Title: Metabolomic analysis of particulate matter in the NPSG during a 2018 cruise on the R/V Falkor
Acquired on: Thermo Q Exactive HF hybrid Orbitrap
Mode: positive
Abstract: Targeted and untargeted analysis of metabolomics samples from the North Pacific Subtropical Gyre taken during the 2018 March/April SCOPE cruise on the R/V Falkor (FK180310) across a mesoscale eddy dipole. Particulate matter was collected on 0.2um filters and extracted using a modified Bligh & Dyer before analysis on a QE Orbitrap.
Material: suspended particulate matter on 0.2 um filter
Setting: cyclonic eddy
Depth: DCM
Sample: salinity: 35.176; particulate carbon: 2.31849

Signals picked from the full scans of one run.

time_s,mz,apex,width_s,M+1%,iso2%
1152,245.969,2.9e4,16,-,-
1153,196.974,3.7e4,78,-,-
1153,220.990,3.5e4,75,-,-
1153,382.244,3.1e4,18,-,-
1153,115.095,3.0e4,50,-,-
1153,279.159,2.9e4,42,-,-
1154,118.035,1.8e5,341,16,-
1154,142.055,1.1e5,360,-,-
1154,364.197,3.0e4,11,-,-
1154,222.149,2.9e4,12,-,-
1154,246.134,2.8e4,35,-,-
1154,216.124,2.7e4,10,-,-
1155,239.164,2.8e4,21,-,-
1156,165.064,3.3e4,16,-,-
1159,115.087,1.3e5,4,-,-
1159,109.076,1.1e5,4,-,-
1159,156.991,7.8e4,4,-,-
1159,117.103,4.3e4,7,-,-
1159,139.087,3.6e4,5,-,-
1159,147.117,3.4e4,22,-,-
1159,277.200,3.2e4,117,-,-
1159,256.264,3.0e4,7,-,-
1159,236.149,2.9e4,18,-,-
1159,191.107,2.8e4,12,-,-
1159,91.030,2.8e4,15,-,-
1160,220.920,1.0e5,112,-,-
1160,218.956,6.3e4,64,-,-
1160,228.123,2.9e4,36,-,-
1160,179.143,2.8e4,23,-,-
1161,260.913,1.0e5,70,-,-
1161,95.050,8.3e4,46,-,-
1161,368.897,5.8e4,59,-,-
1161,326.884,5.6e4,45,-,-
1161,143.040,3.6e4,161,-,-
1161,303.926,3.4e4,53,-,-
1161,334.223,2.9e4,19,-,-
1161,232.191,2.8e4,15,-,-
1161,137.133,2.7e4,9,-,-
1161,212.939,2.7e4,13,-,-
1162,244.935,1.5e5,63,-,-
